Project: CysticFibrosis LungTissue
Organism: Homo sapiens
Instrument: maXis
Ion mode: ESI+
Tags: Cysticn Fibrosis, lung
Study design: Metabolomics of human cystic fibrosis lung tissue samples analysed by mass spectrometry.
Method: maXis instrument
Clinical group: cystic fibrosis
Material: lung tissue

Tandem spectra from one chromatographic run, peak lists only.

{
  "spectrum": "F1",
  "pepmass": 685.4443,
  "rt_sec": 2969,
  "peak_mz": [184.072, 317.200, 319.236, 320.219, 373.211, 393.307, 525.341, 637.210, 638.215, 649.424, 649.919, 650.439, 657.740, 671.561, 683.229, 683.441, 683.593],
  "rel_int": [55, 83, 62, 38, 36, 57, 62, 74, 94, 39, 41, 70, 55, 42, 100, 64, 36]
}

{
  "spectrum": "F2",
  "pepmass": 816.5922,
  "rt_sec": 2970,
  "peak_mz": [146.982, 150.130, 151.133, 152.140, 184.073, 185.074, 218.106, 611.535, 633.509, 754.560, 757.494, 757.532, 780.546, 782.550, 785.584, 812.606, 812.992, 813.534, 813.595, 814.603, 814.660, 816.583],
  "rel_int": [17, 100, 12, 7, 43, 10, 8, 10, 9, 11, 16, 14, 8, 10, 8, 13, 9, 17, 9, 9, 19, 51]
}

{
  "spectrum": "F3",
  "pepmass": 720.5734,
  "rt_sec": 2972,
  "peak_mz": [120.961, 124.998, 164.021, 184.074, 185.077, 301.189, 373.204, 374.214, 537.520, 577.514, 578.507, 685.406, 685.447, 717.603, 718.583, 720.582],
  "rel_int": [10, 8, 4, 100, 10, 7, 17, 6, 6, 10, 7, 4, 12, 16, 20, 14]
}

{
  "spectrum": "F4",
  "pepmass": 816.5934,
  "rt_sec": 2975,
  "peak_mz": [135.101, 146.982, 150.128, 151.131, 184.073, 185.072, 186.078, 611.519, 633.473, 633.534, 757.505, 758.509, 758.536, 782.555, 812.507, 813.035, 813.521, 813.610, 813.661, 814.546, 814.645, 816.584],
  "rel_int": [6, 25, 100, 21, 62, 8, 6, 7, 6, 10, 14, 6, 5, 7, 7, 6, 6, 6, 6, 5, 5, 15]
}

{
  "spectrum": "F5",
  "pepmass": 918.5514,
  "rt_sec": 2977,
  "peak_mz": [146.973, 597.482, 599.515, 721.482, 723.496, 724.486, 725.507, 780.559, 781.529, 782.537, 783.577, 784.576, 848.516, 913.745, 915.049, 915.541, 915.664],
  "rel_int": [31, 28, 40, 37, 47, 49, 31, 60, 44, 100, 47, 30, 48, 28, 42, 38, 40]
}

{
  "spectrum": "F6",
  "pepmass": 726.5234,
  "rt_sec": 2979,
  "peak_mz": [146.983, 184.070, 237.149, 339.298, 363.293, 521.461, 522.439, 543.430, 544.505, 573.496, 685.440, 686.439, 686.549, 687.428, 687.444, 722.505, 723.626, 724.511, 724.588, 726.516],
  "rel_int": [12, 13, 7, 7, 8, 5, 5, 9, 5, 5, 100, 44, 17, 12, 8, 7, 5, 7, 8, 16]
}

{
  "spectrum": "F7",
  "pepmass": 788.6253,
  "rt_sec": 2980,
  "peak_mz": [122.098, 124.083, 164.011, 184.075, 185.082, 607.439, 614.517, 627.538, 647.505, 649.547, 650.553, 726.532, 754.536, 755.485, 755.983, 757.004, 780.560, 784.573, 785.596, 786.597, 786.612, 788.621],
  "rel_int": [8, 13, 12, 100, 7, 8, 7, 7, 8, 8, 11, 7, 9, 7, 9, 7, 7, 24, 23, 18, 20, 31]
}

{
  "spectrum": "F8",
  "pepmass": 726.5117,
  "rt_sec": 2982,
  "peak_mz": [120.964, 146.989, 184.079, 361.279, 388.333, 390.277, 521.450, 542.485, 545.456, 584.547, 588.542, 685.436, 685.539, 686.436, 687.439, 693.472, 724.549],
  "rel_int": [6, 8, 5, 4, 6, 4, 4, 4, 5, 6, 4, 100, 10, 35, 10, 6, 5]
}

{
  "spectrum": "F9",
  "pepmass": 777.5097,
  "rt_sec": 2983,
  "peak_mz": [146.982, 184.074, 185.079, 465.244, 577.508, 578.515, 595.470, 597.486, 598.477, 599.501, 633.506, 633.546, 635.553, 721.470, 722.470, 722.500, 723.512, 732.498, 732.534, 774.547, 775.540, 777.508],
  "rel_int": [100, 57, 12, 11, 35, 13, 13, 67, 13, 50, 12, 14, 14, 52, 12, 15, 25, 13, 12, 19, 18, 35]
}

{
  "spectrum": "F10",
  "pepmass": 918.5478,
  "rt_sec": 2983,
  "peak_mz": [146.989, 240.256, 597.456, 677.968, 721.489, 723.471, 755.571, 780.545, 782.549, 783.555, 790.006, 847.687, 915.058, 915.584, 915.700, 916.113, 916.506, 916.570, 916.707],
  "rel_int": [47, 63, 38, 38, 40, 62, 60, 100, 88, 61, 48, 50, 43, 45, 67, 41, 100, 69, 85]
}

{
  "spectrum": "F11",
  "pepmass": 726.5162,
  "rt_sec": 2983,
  "peak_mz": [146.981, 184.079, 337.289, 339.283, 339.314, 340.296, 515.310, 521.466, 544.487, 545.511, 685.434, 686.438, 686.682, 687.439, 703.401, 724.535],
  "rel_int": [8, 13, 4, 4, 6, 5, 6, 4, 4, 7, 100, 50, 5, 19, 5, 7]
}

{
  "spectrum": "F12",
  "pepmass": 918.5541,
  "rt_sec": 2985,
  "peak_mz": [146.991, 261.119, 294.939, 577.509, 597.473, 599.494, 677.980, 721.470, 724.513, 780.550, 782.579, 783.584, 787.629, 789.985, 851.553, 914.688],
  "rel_int": [47, 36, 43, 30, 33, 45, 44, 32, 32, 100, 85, 54, 31, 30, 33, 33]
}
